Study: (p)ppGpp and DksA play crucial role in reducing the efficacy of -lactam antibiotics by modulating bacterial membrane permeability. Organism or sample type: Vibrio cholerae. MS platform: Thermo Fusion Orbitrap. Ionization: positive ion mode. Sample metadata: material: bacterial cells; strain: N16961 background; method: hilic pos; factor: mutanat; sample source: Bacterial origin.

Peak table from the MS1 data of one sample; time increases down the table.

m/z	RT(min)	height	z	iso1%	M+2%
560.630	14.39	5.2e3	-	-	-
450.721	14.42	6.2e3	-	-	-
355.011	14.42	5.2e3	-	-	-
294.929	14.44	2.5e4	-	-	-
122.060	14.44	5.4e3	-	-	-
176.093	14.47	6.3e3	-	-	-
195.123	14.53	1.0e4	-	-	-
289.237	14.53	8.2e3	-	-	-
137.107	14.53	5.2e3	-	-	-
284.805	14.56	5.2e3	-	-	-
538.163	14.59	5.3e3	-	-	-
290.277	14.62	8.1e3	-	-	-
562.627	14.65	5.9e3	-	-	-
378.681	14.65	5.3e3	-	-	-
181.028	14.74	4.8e4	-	-	-
199.192	14.74	5.4e3	-	-	-
266.839	14.77	5.8e3	-	-	-
283.263	14.77	5.6e3	-	-	-
199.206	14.80	1.1e4	-	-	-
195.123	14.80	1.0e4	-	-	-
185.117	14.80	6.0e3	-	-	-
274.246	14.80	5.7e3	-	-	-
570.680	14.86	5.4e3	-	-	-
107.070	14.89	2.1e4	-	-	-
195.088	14.92	5.4e3	-	-	-
188.128	14.95	5.9e3	-	-	-
129.102	14.98	6.1e3	-	-	-
348.311	14.98	5.2e3	-	-	-
320.840	15.01	5.2e3	-	-	-
263.249	15.04	9.6e3	-	-	-
239.201	15.04	5.3e3	-	-	-
310.820	15.07	5.3e3	-	-	-
276.253	15.18	8.8e3	-	-	-
328.736	15.18	6.7e3	-	-	-
380.707	15.21	5.4e3	-	-	-
257.247	15.27	9.8e3	-	-	-
195.123	15.27	9.5e3	-	-	-
562.627	15.27	5.5e3	-	-	-
145.097	15.27	5.3e3	-	-	-
320.316	15.30	5.8e3	-	-	-
126.066	15.33	5.5e3	-	-	-
255.243	15.36	7.4e3	-	-	-
97.101	15.39	5.6e3	-	-	-
195.123	15.45	1.1e4	-	-	-
174.160	15.48	1.1e4	-	-	-
71.086	15.51	1.6e4	-	-	-
181.122	15.60	5.7e3	-	-	-
195.123	15.63	1.0e4	-	-	-
252.919	15.63	6.2e3	-	-	-
394.290	15.63	5.8e3	-	-	-
350.764	15.66	1.0e4	-	-	-
104.079	15.66	5.4e3	-	-	-
457.272	15.72	6.4e3	-	-	-
310.820	15.72	5.7e3	-	-	-
460.626	15.72	5.3e3	-	-	-
484.653	15.75	5.4e3	-	-	-
174.112	15.80	6.1e3	-	-	-
195.123	15.83	1.2e4	-	-	-
99.117	15.83	8.5e3	-	-	-
86.097	15.83	5.9e3	-	-	-
128.107	15.83	5.4e3	-	-	-
162.076	15.86	6.1e3	-	-	-
280.276	15.86	5.2e3	-	-	-
94.930	15.92	5.8e4	-	-	-
274.827	15.92	6.7e3	-	-	-
236.113	15.92	5.4e3	-	-	-
334.865	15.95	6.8e3	-	-	-
253.216	15.95	6.0e3	-	-	-
368.722	15.98	5.9e3	-	-	-
450.721	15.98	5.4e3	-	-	-
253.180	15.98	5.3e3	-	-	-
200.023	16.07	7.5e4	-	-	-
263.249	16.07	9.2e3	-	-	-
171.102	16.07	5.9e3	-	-	-
408.626	16.07	5.9e3	-	-	-
326.851	16.16	6.6e3	-	-	-
199.039	16.19	1.6e4	-	-	-
195.123	16.19	1.3e4	-	-	-
157.086	16.19	5.3e3	-	-	-
269.248	16.25	5.8e3	-	-	-
538.162	16.25	5.2e3	-	-	-
274.246	16.25	5.2e3	-	-	-
276.253	16.31	7.0e3	-	-	-
143.082	16.31	5.4e3	-	-	-
106.086	16.31	5.2e3	-	-	-
289.141	16.34	5.4e3	-	-	-
98.975	16.37	1.5e4	-	-	-
229.143	16.37	6.5e3	-	-	-
360.717	16.37	6.3e3	-	-	-
153.091	16.37	5.9e3	-	-	-
142.035	16.40	1.5e4	-	-	-
125.071	16.40	8.9e3	-	-	-
144.066	16.40	7.5e3	-	-	-
450.721	16.40	5.6e3	-	-	-
195.123	16.45	1.1e4	-	-	-
469.277	16.48	8.6e3	-	-	-
355.012	16.51	5.3e3	-	-	-
388.342	16.54	7.8e3	-	-	-
187.133	16.54	5.5e3	-	-	-
113.060	16.57	5.7e3	-	-	-
